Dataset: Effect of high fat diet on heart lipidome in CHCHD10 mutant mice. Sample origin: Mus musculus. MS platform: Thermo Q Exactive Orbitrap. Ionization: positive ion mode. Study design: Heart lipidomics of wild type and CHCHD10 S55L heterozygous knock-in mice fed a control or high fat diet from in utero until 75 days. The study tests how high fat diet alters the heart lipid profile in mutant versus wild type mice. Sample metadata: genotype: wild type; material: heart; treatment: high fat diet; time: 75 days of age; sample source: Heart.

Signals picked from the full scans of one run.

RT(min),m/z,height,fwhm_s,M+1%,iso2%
18.48,862.6306,5.0e6,17,-,-
18.48,631.5654,2.7e6,11,-,-
18.52,770.6049,3.8e6,14,-,-
18.54,783.6379,5.9e6,10,60,-
18.54,830.5074,2.5e6,9,-,-
18.54,879.6558,2.4e6,7,-,-
18.54,369.3514,2.2e6,7,-,-
18.55,893.6715,6.6e6,9,63,-
18.57,771.6084,3.0e6,8,-,-
18.57,383.3301,8.0e5,7,-,-
18.61,815.6223,6.0e6,13,-,-
18.65,579.5351,3.5e6,7,-,-
18.65,728.5523,3.2e6,20,-,-
18.67,738.5411,2.9e6,8,-,-
18.73,908.5964,2.7e6,9,-,-
18.73,816.5736,1.8e6,10,-,-
18.75,780.5507,6.2e6,10,51,-
18.75,764.5587,2.7e6,8,62,-
18.75,609.5238,1.4e6,5,-,-
18.76,798.5951,3.3e6,7,-,-
18.76,729.5617,9.8e5,7,-,-
18.78,824.5538,5.8e6,11,49,-
18.78,692.5207,4.5e6,8,32,-
18.78,772.5232,4.4e6,8,-,-
18.78,810.6770,2.0e6,5,-,-
18.78,702.5435,1.8e6,5,-,-
18.78,766.5711,1.8e6,9,-,-
18.80,832.5818,4.2e6,10,-,-
18.80,759.5730,1.8e6,11,-,-
18.80,372.3186,1.3e6,14,-,-
18.80,742.5728,1.2e6,10,-,-
18.80,767.5399,1.1e6,6,-,-
18.82,782.5672,4.5e6,13,66,-
18.82,784.5834,3.4e6,11,-,-
18.82,809.6490,3.4e6,23,-,-
18.82,577.5185,1.5e6,10,-,-
18.82,337.2733,1.0e6,7,-,-
18.82,606.5089,7.6e5,5,-,-
18.84,779.5712,1.2e6,7,-,-
18.84,808.6175,7.6e5,7,-,-
18.86,806.5107,3.4e6,7,-,-
18.86,631.5658,2.8e6,8,52,-
18.86,702.5777,1.2e6,6,-,-
18.86,701.5753,1.1e6,7,-,-
18.88,806.6040,2.3e6,7,-,-
18.90,628.5113,1.5e6,13,-,-
18.94,869.6707,6.2e6,15,68,-
18.94,700.5722,3.8e6,9,-,-
18.94,855.6568,2.9e6,10,62,-
18.96,821.5847,7.5e5,15,-,-
18.98,653.5497,4.4e6,9,20,-
18.98,822.5968,2.3e6,11,-,-
18.99,764.5593,6.9e6,10,52,-
18.99,627.5111,3.6e6,13,-,-
18.99,708.5563,1.9e6,7,-,-
18.99,732.5543,1.6e6,6,-,-
19.01,823.6006,2.1e6,9,-,-
19.03,858.5956,6.0e6,14,48,-
19.03,725.5292,1.2e6,11,-,-
19.05,778.6494,2.1e6,10,-,-
19.05,816.5496,1.6e6,10,-,-
19.05,632.5234,1.2e6,21,-,-
19.05,874.5718,1.1e6,8,-,-
19.05,728.5984,1.0e6,8,-,-
19.05,531.5465,6.5e5,20,-,-
19.07,786.6745,1.8e6,7,-,-
19.07,648.5065,1.5e6,8,-,-
19.07,850.5712,1.4e6,9,75,-
19.07,926.6076,1.1e6,8,-,-
19.09,814.5407,2.3e6,8,-,-
19.09,647.5032,1.8e6,8,-,-
19.09,550.6277,1.3e6,16,-,-
19.11,832.5836,2.5e6,5,-,-
19.11,766.5718,2.4e6,14,37,-
19.11,786.5235,1.8e6,16,-,-
19.11,767.6046,1.3e6,5,-,-
19.13,772.5818,3.7e6,11,45,-
19.13,764.6157,3.0e6,7,37,33
19.13,840.5730,1.0e6,10,-,-
19.13,759.6338,9.8e5,9,-,-
19.15,829.6780,6.6e6,11,49,-
19.15,708.5561,2.4e6,11,57,-
19.15,845.6733,1.9e6,10,65,-
19.15,786.5391,1.6e6,7,-,-
19.15,782.5073,1.3e6,9,-,-
19.15,560.5003,1.0e6,11,-,-
19.17,797.6531,3.3e6,9,52,-
19.17,791.5701,5.2e5,13,-,-
19.17,639.6397,4.8e5,8,-,-
19.19,863.6655,1.6e6,6,-,-
19.19,509.2852,1.2e6,11,-,-
19.19,502.4975,1.0e6,8,-,-
19.20,582.5082,5.8e6,10,38,-
19.20,526.2925,3.4e6,10,35,-
19.20,385.2731,3.4e6,10,26,-
19.20,392.2914,2.4e6,9,18,-
19.20,714.5403,1.9e6,9,-,-
19.20,547.4713,1.1e6,11,-,-
19.20,285.2419,7.8e5,3,-,-
19.22,777.6204,2.9e6,13,-,-
19.22,777.4649,1.9e6,8,-,-
19.22,611.5395,1.4e6,10,-,-
19.24,783.5714,6.4e6,14,-,-
19.24,877.6766,5.3e6,10,53,21
19.24,814.5096,3.5e6,11,57,-
19.24,508.2816,3.5e6,10,-,-
19.24,755.5662,3.3e6,10,-,-
19.24,641.5139,2.1e6,8,25,-
19.24,1004.7944,1.9e6,8,58,-
19.24,849.6157,1.2e6,11,-,-
19.24,849.6540,1.0e6,8,-,-
19.24,842.5887,8.9e5,14,-,-
19.24,522.5960,8.6e5,8,-,-
19.26,827.6344,2.3e6,10,-,-
19.28,774.5430,2.1e6,17,58,-
19.28,715.5475,8.2e5,11,-,-
19.30,888.6470,5.6e6,9,52,23
19.30,667.5269,1.6e6,6,63,-
19.30,727.5457,3.5e5,11,-,-
19.34,808.6196,1.9e6,14,66,-
19.34,876.5864,1.5e6,8,-,-
19.36,1178.7616,1.6e6,10,61,-
19.36,1162.7378,1.1e6,8,-,-
19.36,339.2887,8.5e5,20,-,-
19.38,851.4843,1.3e6,8,-,-
19.40,795.5096,3.2e6,8,-,-
19.42,804.6244,5.8e6,10,45,15
19.42,895.6902,3.7e6,11,80,37
19.42,848.6503,1.1e6,16,-,-
19.43,764.5586,4.2e6,5,43,-
19.43,690.5770,3.3e6,11,47,-
19.43,1161.7310,1.5e6,13,-,-
19.43,867.6556,1.2e6,14,-,-
19.43,623.5034,1.0e6,6,-,-
19.43,591.4979,8.9e5,8,-,-
19.43,311.2574,3.9e5,9,-,-
19.45,794.5074,5.3e6,10,-,-
19.45,756.5821,2.5e6,9,-,-
19.45,708.5558,1.8e6,13,51,-
19.45,881.6746,1.4e6,9,-,-
19.45,573.4879,1.3e6,16,59,-
19.45,532.4106,1.2e6,9,-,-
19.47,832.5213,3.4e6,10,39,21
19.49,629.5500,2.0e6,8,36,-
19.49,846.6346,1.5e6,8,-,-
19.49,847.6391,1.3e6,6,-,-
19.49,790.5335,9.8e5,6,-,-
19.51,793.6299,5.2e6,12,-,-
19.51,714.5871,3.0e6,8,47,-
19.51,732.5520,2.4e6,8,50,-
19.51,736.5763,1.8e6,9,-,-
19.51,524.5762,1.0e6,8,-,-
19.51,680.5808,9.1e5,6,-,-
19.51,793.5912,6.7e5,6,-,-
19.53,676.5254,4.1e6,9,37,-
19.53,639.4958,2.9e6,6,42,-
19.53,531.4072,2.3e6,37,-,-
19.53,655.4686,1.9e6,6,46,-
19.53,662.5720,1.4e6,6,-,-
19.55,716.5946,6.3e6,9,45,-
19.55,723.5093,5.0e6,9,45,-
19.55,708.5109,3.5e6,8,33,-
19.55,738.5832,2.3e6,7,58,-
19.55,960.7683,2.2e6,7,67,-
19.55,721.5047,1.8e6,7,-,-
19.55,391.2835,9.5e5,5,-,-
19.57,774.5415,6.9e6,11,39,-
19.57,736.5429,5.9e6,8,49,-
19.57,611.5394,4.4e6,10,35,-
19.57,710.5686,1.6e6,13,-,-
19.57,707.4901,1.6e6,5,-,-
19.57,502.2923,1.5e6,8,-,-
19.59,918.6841,6.8e6,9,56,20
19.59,748.5611,3.9e6,9,45,-
19.59,1186.7632,3.9e6,10,-,-
19.59,484.2814,2.0e6,8,-,-
19.59,392.2913,1.6e6,6,-,-
19.59,805.5928,1.2e6,7,-,-
19.59,853.6799,1.2e6,8,-,-
19.59,571.2425,5.5e5,8,-,-
19.61,787.6568,5.0e6,8,-,-
19.61,361.2730,1.2e6,8,-,-
19.63,826.6278,6.9e6,16,47,-
19.63,800.5529,3.2e6,16,67,-
19.63,607.3908,1.4e6,11,-,-
19.63,768.5873,9.5e5,8,-,-
19.63,387.2885,7.6e5,8,-,-
19.65,490.4248,2.5e6,13,-,-
19.66,728.6011,5.2e6,9,50,-
19.66,473.3979,4.2e6,9,-,-
19.66,743.6121,3.3e6,11,-,-
19.66,827.5733,2.5e6,15,-,-
19.66,711.5731,1.5e6,9,-,-
19.66,363.2884,5.7e5,16,-,-
19.70,491.4284,1.6e6,6,-,-
19.72,540.5339,2.7e6,8,-,-
19.72,474.4022,7.3e5,11,-,-
19.74,826.5710,3.6e6,15,-,-
19.74,844.6051,2.5e6,12,74,-
19.74,744.6160,1.0e6,7,-,-
19.76,781.6210,5.8e6,18,60,-
19.76,704.5527,3.2e6,20,-,-
19.76,825.6150,1.7e6,13,-,-
19.80,758.5674,4.6e6,13,63,-
19.80,655.5648,2.4e6,8,53,-
19.82,818.5624,4.9e6,12,48,-
19.82,625.5179,3.3e6,10,43,-
19.82,815.7129,2.5e6,10,-,-
19.82,815.6970,1.8e6,8,-,-
19.82,890.6613,1.5e6,8,-,-
19.82,587.5383,1.4e6,10,-,-
19.82,731.6078,1.3e6,28,-,-
19.84,806.6409,1.6e6,29,-,-
19.84,868.6049,1.2e6,9,-,-
19.84,832.6532,3.7e5,13,-,-
19.86,766.5738,4.4e6,14,-,-
19.86,641.5136,2.3e6,10,40,-
19.86,643.5274,1.5e6,9,45,-
19.86,478.2915,6.7e5,6,-,-
19.86,1196.7535,6.5e5,6,-,-
19.88,750.5376,6.8e6,12,40,-
19.88,532.4387,6.2e6,9,35,-
19.88,798.6346,4.2e6,12,59,-
19.88,916.7445,2.1e6,8,60,-
19.88,313.2731,2.0e6,8,13,-
19.88,553.5375,1.9e6,8,-,-
19.88,872.6496,1.5e6,6,48,-
19.88,734.6036,1.4e6,10,55,-
19.88,803.5731,1.1e6,10,-,-
19.88,649.5181,7.0e5,13,-,-
19.88,588.5430,5.8e5,6,-,-
19.89,667.5287,2.2e6,10,55,15
19.89,833.6501,2.1e6,15,58,-
19.89,679.4690,1.5e6,10,-,-
19.89,735.5722,1.3e6,16,-,-
19.89,745.6198,9.9e5,28,-,-
19.89,775.6023,9.8e5,26,-,-
19.89,766.5118,7.7e5,6,-,-
19.89,869.6095,6.2e5,9,-,-
19.89,870.6148,5.5e5,8,-,-
19.91,624.6395,6.9e6,10,45,12
19.91,534.5239,5.7e6,9,38,-
19.91,807.6342,5.7e6,14,56,21
19.91,663.4946,3.6e6,10,38,-
19.91,552.5344,3.1e6,10,-,-
19.91,852.5850,2.3e6,14,71,-
19.91,610.6242,1.3e6,7,49,-
19.91,385.2730,9.6e5,13,-,-
19.91,282.2784,8.1e5,5,-,-
19.91,596.5237,6.5e5,8,-,-
19.91,611.1838,6.4e5,10,-,-
19.91,834.5376,5.0e5,12,-,-
19.91,784.6187,4.2e5,8,-,-
19.93,689.5101,5.9e6,9,52,12
19.93,846.6349,4.0e6,13,52,-
19.93,559.5162,1.8e6,9,31,-
19.93,665.5106,1.3e6,8,56,-
19.93,712.5814,9.4e5,17,-,-
19.93,388.3414,7.8e5,158,-,-
19.93,574.5163,7.7e5,9,-,-
19.93,872.6834,6.1e5,14,-,-
19.93,582.5931,5.7e5,8,-,-
19.93,575.4896,5.5e5,9,-,-
19.93,596.6081,5.1e5,6,-,-
19.95,736.5859,3.2e6,9,49,15
19.95,705.4849,2.7e6,9,61,25
19.95,792.6471,1.8e6,8,50,-
19.95,372.3185,1.3e6,192,-,-
19.95,860.6124,1.1e6,13,52,-
19.95,876.6428,9.6e5,8,73,-
19.95,858.5975,8.4e5,9,-,-
19.95,791.5394,7.1e5,19,-,-
19.95,595.5868,6.1e5,10,-,-
19.95,865.5706,6.0e5,12,-,-
19.95,771.6360,5.5e5,19,-,-
19.95,741.5414,5.3e5,7,-,-
19.97,804.5885,4.7e6,10,59,-
19.97,724.5628,2.2e6,9,54,-
19.97,798.5388,1.7e6,19,50,-
19.97,849.5969,1.5e6,8,58,-
19.97,584.5605,1.4e6,10,40,-
19.97,832.5829,9.2e5,21,40,-
19.97,775.5448,6.3e5,24,-,-
19.97,581.5718,4.9e5,10,-,-
19.99,806.5668,1.6e6,33,-,-
19.99,928.7382,6.3e5,14,81,-
19.99,866.5783,5.5e5,7,-,-
19.99,914.7221,4.9e5,12,92,-
19.99,826.6566,4.2e5,6,-,-
19.99,921.5904,3.7e5,8,-,-
20.01,808.5830,7.3e6,10,45,-
20.01,704.5941,3.3e6,10,43,11
20.01,780.6250,2.4e6,9,-,-
20.01,827.6185,1.5e6,10,54,-
20.01,622.5396,1.2e6,10,40,-
20.01,822.5387,1.0e6,9,52,-
20.01,801.6168,7.9e5,24,-,-
20.01,830.5650,7.7e5,13,69,-
20.01,715.5269,6.9e5,13,66,-
20.01,768.6245,5.4e5,10,56,-
20.01,855.6566,5.3e5,13,-,-
20.01,895.5727,4.5e5,8,-,-
20.01,871.6563,4.2e5,12,-,-
20.01,1177.7808,3.5e5,5,-,-
20.01,600.5311,3.5e5,10,-,-
20.01,885.6708,3.5e5,7,-,-
20.01,715.5899,3.4e5,9,-,-
20.03,731.5762,3.4e6,10,25,-
20.03,578.5501,1.6e6,9,50,-
20.03,560.5396,1.5e6,10,47,-
20.03,1155.8008,1.5e6,8,73,40
20.03,637.5556,9.6e5,12,36,-
20.03,731.4995,4.6e5,10,33,-
20.05,874.6666,6.5e6,12,64,18
20.05,816.5231,2.0e6,7,56,17
20.05,608.5244,1.1e6,14,48,-
20.05,742.5358,9.2e5,10,36,-
20.05,879.6952,6.4e5,9,52,-
20.05,833.6032,5.1e5,9,-,-
20.05,528.3079,3.7e5,5,-,-
20.05,717.5906,3.5e5,9,-,-
20.07,710.5705,5.2e6,10,52,-
20.07,793.6126,4.3e6,14,62,-
20.07,540.5339,1.1e6,10,40,-
20.07,990.7429,5.7e5,9,74,-
20.07,766.5360,5.1e5,15,54,-
20.07,869.6741,4.0e5,12,-,-
20.07,912.7432,3.7e5,12,81,-
20.07,732.6120,3.6e5,17,62,-
20.09,890.6611,1.1e6,12,84,-
20.11,758.6298,3.5e5,10,-,-
20.13,755.5770,5.4e6,12,-,-
20.13,822.5984,2.6e6,13,55,-
20.13,605.5506,2.3e6,11,44,-
20.13,730.6095,1.2e6,15,-,-
20.13,1163.7488,1.2e6,19,-,-
20.13,784.5250,1.1e6,9,57,-
20.13,807.5735,8.5e5,34,-,-
20.13,847.6871,3.5e5,5,-,-
20.15,1191.7708,5.7e6,20,-,-
20.15,337.2730,4.1e6,15,29,6
20.15,932.7017,1.8e6,9,52,24
20.15,818.5642,1.3e6,8,58,-
20.15,954.6832,9.1e5,9,73,-
20.15,964.7292,9.0e5,9,73,33
20.15,799.5946,6.0e5,7,-,-
20.15,1134.7877,5.0e5,11,65,-
20.15,520.5083,4.6e5,10,-,-
20.15,886.6282,4.2e5,7,-,-
20.15,424.4141,3.9e5,7,-,-
20.15,663.5732,3.9e5,7,-,-
20.15,986.7069,3.8e5,5,-,-
20.15,1193.7749,3.6e5,8,-,-
20.17,648.5550,5.6e5,11,-,-
20.17,878.6603,5.6e5,16,-,-
20.19,766.5743,4.6e6,11,42,16
20.19,853.6783,1.9e6,8,48,-
20.19,716.5568,7.5e5,11,-,-
20.19,389.3039,4.8e5,8,-,-
20.20,824.6119,3.0e6,12,53,-
20.20,783.6316,9.3e5,8,74,-
20.20,365.3043,8.5e5,13,35,-
20.20,817.5540,5.4e5,12,-,-
20.20,611.1841,4.5e5,8,-,-
20.22,819.6430,1.9e6,11,-,-
20.22,558.5087,1.9e6,8,32,-
20.22,655.4691,1.5e6,8,45,-
20.22,792.5884,1.3e6,20,-,-
20.22,799.6043,1.2e6,11,-,-
20.22,523.4712,1.1e6,11,48,-
20.22,1108.7692,1.1e6,11,73,-
20.22,872.7159,1.0e6,11,-,-
20.22,827.6603,8.6e5,11,-,-
20.22,1185.7310,5.9e5,19,62,-
20.22,1130.7516,5.2e5,6,65,-
20.22,614.5533,4.6e5,7,-,-
20.24,639.4947,3.5e6,9,54,11
20.24,700.5627,3.1e6,9,35,-
20.24,617.5130,2.6e6,9,57,12
20.24,563.4643,1.2e6,9,24,-
20.24,835.6649,4.6e5,11,-,-
20.24,879.6631,4.4e5,11,-,-
20.26,681.4842,5.7e6,11,42,15
20.26,625.5185,1.7e6,9,40,-
20.26,285.2418,1.2e6,9,23,28
20.26,361.2730,7.7e5,12,39,-
20.26,631.5647,6.0e5,9,-,-
20.26,702.6022,5.3e5,8,-,-
20.28,756.6302,4.1e6,12,47,14
20.28,1180.7745,1.3e6,16,83,33
20.28,1164.7514,1.0e6,19,41,-
20.28,738.6218,8.9e5,8,56,-
20.28,873.7194,5.2e5,11,-,-
20.28,1006.8130,5.1e5,5,-,-
20.30,549.4871,3.2e6,9,40,-
20.30,589.4794,2.3e6,11,42,-
20.30,1192.7741,1.6e6,20,-,-
20.30,750.5598,1.5e6,61,57,-
20.30,387.2887,1.2e6,9,-,-
20.30,605.4536,9.9e5,11,48,-
